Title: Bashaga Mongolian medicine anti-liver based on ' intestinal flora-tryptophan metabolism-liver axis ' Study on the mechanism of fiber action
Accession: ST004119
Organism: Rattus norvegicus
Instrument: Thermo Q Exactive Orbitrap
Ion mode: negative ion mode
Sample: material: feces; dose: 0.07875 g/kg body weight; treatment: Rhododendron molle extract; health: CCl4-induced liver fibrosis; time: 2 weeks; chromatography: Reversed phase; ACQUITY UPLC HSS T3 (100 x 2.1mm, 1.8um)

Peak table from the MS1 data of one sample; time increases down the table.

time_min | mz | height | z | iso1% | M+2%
11.57 | 355.3218 | 7.7e4 | - | - | -
11.57 | 220.9480 | 6.6e4 | - | - | -
11.57 | 171.8307 | 4.1e4 | - | - | -
11.57 | 329.0281 | 3.8e4 | - | - | -
11.61 | 461.3597 | 4.1e5 | - | - | -
11.61 | 115.9155 | 3.3e5 | - | - | -
11.61 | 167.8358 | 1.7e5 | - | - | -
11.61 | 444.3695 | 1.5e5 | - | - | -
11.61 | 194.9052 | 1.3e5 | - | - | -
11.61 | 134.8996 | 1.2e5 | - | - | -
11.61 | 169.8331 | 1.1e5 | - | - | -
11.61 | 167.9308 | 1.1e5 | - | - | -
11.61 | 227.9063 | 8.4e4 | - | - | -
11.61 | 237.8168 | 6.6e4 | - | - | -
11.61 | 481.3318 | 6.3e4 | - | - | -
11.61 | 245.0026 | 4.7e4 | - | - | -
11.64 | 428.3168 | 4.3e5 | 1 | 44 | -
11.64 | 643.5265 | 2.3e5 | 1 | 50 | -
11.64 | 136.8620 | 2.1e5 | - | - | -
11.64 | 615.4950 | 2.0e5 | - | - | -
11.64 | 600.5206 | 2.0e5 | 1 | 44 | -
11.64 | 569.2862 | 1.4e5 | - | - | -
11.64 | 160.9345 | 1.2e5 | - | - | -
11.64 | 147.9619 | 1.1e5 | - | - | -
11.64 | 301.0332 | 1.0e5 | - | - | -
11.64 | 248.9605 | 9.2e4 | - | - | -
11.64 | 180.9995 | 8.5e4 | - | - | -
11.64 | 467.4098 | 7.5e4 | - | - | -
11.64 | 506.2902 | 3.9e4 | - | - | -
11.68 | 353.1637 | 4.1e5 | - | - | -
11.68 | 115.9228 | 3.2e5 | - | - | -
11.68 | 457.3285 | 3.0e5 | 1 | 39 | -
11.68 | 411.3843 | 2.7e5 | 1 | 34 | -
11.68 | 216.8799 | 2.3e5 | - | - | -
11.68 | 188.9488 | 1.9e5 | - | - | -
11.68 | 136.0253 | 1.6e5 | - | - | -
11.68 | 194.8549 | 1.4e5 | - | - | -
11.68 | 196.8523 | 1.2e5 | - | - | -
11.68 | 216.9440 | 1.2e5 | - | - | -
11.68 | 590.4500 | 6.6e4 | - | - | -
11.68 | 158.9381 | 4.6e4 | - | - | -
11.68 | 138.8589 | 3.0e4 | - | - | -
11.71 | 507.3148 | 2.8e5 | 1 | 32 | -
11.71 | 115.8857 | 1.7e5 | - | - | -
11.71 | 202.9283 | 1.1e5 | - | - | -
11.71 | 409.2264 | 1.1e5 | - | - | -
11.71 | 199.8503 | 1.1e5 | - | - | -
11.71 | 523.0703 | 9.2e4 | - | - | -
11.71 | 134.8515 | 7.1e4 | - | - | -
11.71 | 115.9264 | 7.0e4 | - | - | -
11.71 | 523.3092 | 7.0e4 | - | - | -
11.71 | 425.2580 | 6.8e4 | - | - | -
11.71 | 245.9026 | 3.6e4 | - | - | -
11.75 | 465.3581 | 5.2e5 | - | - | -
11.75 | 445.3686 | 1.8e5 | - | - | -
11.75 | 218.8759 | 1.5e5 | - | - | -
11.75 | 374.8796 | 6.6e4 | - | - | -
11.75 | 483.2419 | 6.4e4 | - | - | -
11.75 | 508.3638 | 3.2e4 | - | - | -
11.78 | 519.2779 | 2.3e5 | - | - | -
11.78 | 230.9008 | 1.4e5 | - | - | -
11.78 | 499.3637 | 1.0e5 | - | - | -
11.78 | 371.8609 | 8.3e4 | - | - | -
11.78 | 178.8392 | 8.0e4 | - | - | -
11.78 | 220.8724 | 6.6e4 | - | - | -
11.82 | 494.2580 | 4.1e5 | 1 | 40 | -
11.82 | 481.2986 | 2.2e5 | - | - | -
11.82 | 495.3149 | 1.8e5 | - | - | -
11.82 | 363.2213 | 1.4e5 | - | - | -
11.82 | 671.5566 | 1.4e5 | - | - | -
11.82 | 757.6295 | 1.3e5 | - | - | -
11.82 | 699.5880 | 9.0e4 | - | - | -
11.82 | 473.3059 | 8.3e4 | - | - | -
11.82 | 481.0990 | 3.9e4 | - | - | -
11.86 | 467.2835 | 3.0e5 | - | - | -
11.86 | 771.6459 | 2.5e5 | 1 | 40 | -
11.86 | 321.2103 | 2.0e5 | - | - | -
11.86 | 115.9522 | 1.4e5 | - | - | -
11.86 | 745.6297 | 1.3e5 | - | - | -
11.86 | 130.9278 | 1.3e5 | - | - | -
11.86 | 727.6191 | 1.3e5 | - | - | -
11.86 | 400.1478 | 1.2e5 | - | - | -
11.86 | 653.5101 | 1.0e5 | - | - | -
11.86 | 397.3685 | 9.5e4 | - | - | -
11.86 | 449.2941 | 9.4e4 | - | - | -
11.86 | 374.2008 | 8.4e4 | - | - | -
11.86 | 162.9389 | 8.1e4 | - | - | -
11.86 | 717.5987 | 7.6e4 | - | - | -
11.86 | 265.9446 | 3.6e4 | - | - | -
11.89 | 521.2574 | 4.3e5 | 1 | 31 | -
11.89 | 631.5263 | 4.3e5 | 1 | 45 | -
11.89 | 115.9153 | 3.7e5 | - | - | -
11.89 | 115.9159 | 3.6e5 | - | - | -
11.89 | 115.9249 | 1.5e5 | - | - | -
11.89 | 270.7785 | 1.4e5 | - | - | -
11.89 | 550.2817 | 9.6e4 | - | - | -
11.89 | 381.2312 | 7.7e4 | - | - | -
11.89 | 183.9335 | 3.8e4 | - | - | -
11.89 | 549.0861 | 3.1e4 | - | - | -
11.89 | 219.9464 | 2.7e4 | - | - | -
11.93 | 327.1632 | 4.3e5 | - | - | -
11.93 | 525.3254 | 3.7e5 | - | - | -
11.93 | 327.2539 | 3.6e5 | - | - | -
11.93 | 137.0093 | 3.5e5 | - | - | -
11.93 | 146.9207 | 3.2e5 | - | - | -
11.93 | 160.0240 | 3.1e5 | - | - | -
11.93 | 356.0470 | 2.7e5 | - | - | -
11.93 | 133.9224 | 2.6e5 | - | - | -
11.93 | 328.0521 | 2.4e5 | - | - | -
11.93 | 573.4523 | 2.2e5 | 1 | 36 | -
11.93 | 248.9215 | 2.0e5 | - | - | -
11.93 | 188.9489 | 1.9e5 | - | - | -
11.93 | 178.8427 | 1.8e5 | - | - | -
11.93 | 216.9440 | 1.7e5 | - | - | -
11.93 | 145.9256 | 1.4e5 | - | - | -
11.93 | 259.9503 | 1.2e5 | - | - | -
11.93 | 365.2365 | 9.8e4 | - | - | -
11.93 | 367.9183 | 9.4e4 | - | - | -
11.93 | 673.5392 | 8.7e4 | - | - | -
11.93 | 353.1427 | 8.6e4 | - | - | -
11.93 | 144.9165 | 8.2e4 | - | - | -
11.93 | 128.9273 | 8.2e4 | - | - | -
11.93 | 272.7756 | 3.8e4 | - | - | -
11.93 | 463.1597 | 3.5e4 | - | - | -
11.93 | 119.0237 | 2.9e4 | - | - | -
11.96 | 115.9535 | 1.6e5 | - | - | -
11.96 | 146.9265 | 1.2e5 | - | - | -
11.96 | 253.1443 | 1.2e5 | - | - | -
11.96 | 573.4847 | 1.2e5 | - | - | -
11.96 | 231.9313 | 1.2e5 | - | - | -
11.96 | 187.9410 | 9.0e4 | - | - | -
11.96 | 645.5073 | 8.9e4 | - | - | -
11.96 | 134.9206 | 7.3e4 | - | - | -
11.96 | 571.4360 | 4.0e4 | - | - | -
11.96 | 162.9095 | 3.7e4 | - | - | -
11.96 | 424.1772 | 3.4e4 | - | - | -
11.96 | 165.9155 | 3.0e4 | - | - | -
12.00 | 477.3254 | 2.6e5 | 1 | 45 | -
12.00 | 204.9313 | 1.2e5 | - | - | -
12.04 | 499.3102 | 2.9e5 | - | - | -
12.04 | 268.7790 | 1.3e5 | - | - | -
12.04 | 106.0398 | 1.3e5 | - | - | -
12.04 | 457.3687 | 1.1e5 | - | - | -
12.04 | 180.8414 | 1.0e5 | - | - | -
12.04 | 177.9076 | 9.3e4 | - | - | -
12.04 | 452.8958 | 8.2e4 | - | - | -
12.04 | 232.8250 | 6.9e4 | - | - | -
12.07 | 593.4786 | 3.8e5 | 1 | 42 | -
12.07 | 394.1515 | 2.2e5 | - | - | -
12.07 | 517.0568 | 1.7e5 | - | - | -
12.07 | 592.4659 | 1.6e5 | - | - | -
12.07 | 479.1285 | 7.1e4 | - | - | -
12.07 | 377.1615 | 6.0e4 | - | - | -
12.07 | 215.8162 | 5.6e4 | - | - | -
12.07 | 286.8835 | 5.4e4 | - | - | -
12.11 | 654.4585 | 9.4e4 | - | - | -
12.11 | 656.4723 | 7.5e4 | - | - | -
12.11 | 163.8810 | 6.2e4 | - | - | -
12.14 | 369.1737 | 2.3e5 | - | - | -
12.14 | 475.3746 | 1.4e5 | - | - | -
12.14 | 519.2415 | 1.1e5 | - | - | -
12.14 | 484.8338 | 8.6e4 | - | - | -
12.14 | 596.2868 | 8.2e4 | - | - | -
12.14 | 505.3564 | 6.3e4 | - | - | -
12.14 | 131.0351 | 5.3e4 | - | - | -
12.14 | 584.2869 | 2.8e4 | - | - | -
12.14 | 129.0181 | 2.7e4 | - | - | -
12.18 | 407.1891 | 3.1e5 | - | - | -
12.18 | 425.3637 | 2.7e5 | 1 | 35 | -
12.18 | 603.4943 | 1.1e5 | - | - | -
12.18 | 213.8185 | 8.5e4 | - | - | -
12.18 | 198.8314 | 6.2e4 | - | - | -
12.18 | 251.0002 | 4.6e4 | - | - | -
12.21 | 397.3321 | 4.7e5 | 1 | 34 | -
12.21 | 451.3792 | 3.9e5 | 1 | 21 | -
12.21 | 497.2577 | 3.9e5 | 1 | 39 | -
12.21 | 643.5259 | 2.5e5 | 1 | 38 | -
12.21 | 551.3045 | 2.5e5 | 1 | 37 | -
12.21 | 525.2885 | 1.5e5 | 1 | 43 | -
12.21 | 902.8561 | 1.4e5 | - | - | -
12.21 | 383.1897 | 1.2e5 | - | - | -
12.21 | 676.4397 | 4.9e4 | - | - | -
12.25 | 904.8538 | 2.6e5 | - | - | -
12.25 | 497.2945 | 2.1e5 | - | - | -
12.25 | 906.8511 | 2.0e5 | 1 | 40 | -
12.25 | 341.2695 | 1.3e5 | - | - | -
12.25 | 600.5207 | 1.0e5 | - | - | -
12.25 | 910.8448 | 7.4e4 | - | - | -
12.25 | 500.3131 | 7.2e4 | - | - | -
12.29 | 614.9527 | 1.2e5 | - | - | -
12.29 | 423.3479 | 9.9e4 | - | - | -
12.29 | 589.4795 | 6.6e4 | - | - | -
12.32 | 575.4643 | 1.9e5 | 1 | 31 | -
12.32 | 521.2579 | 1.8e5 | - | - | -
12.32 | 134.8955 | 1.5e5 | - | - | -
12.32 | 691.3874 | 8.0e4 | - | - | -
12.32 | 629.5096 | 7.9e4 | - | - | -
12.36 | 369.3375 | 1.3e5 | 1 | 41 | -
12.36 | 888.8586 | 9.0e4 | - | - | -
12.36 | 362.7145 | 8.0e4 | - | - | -
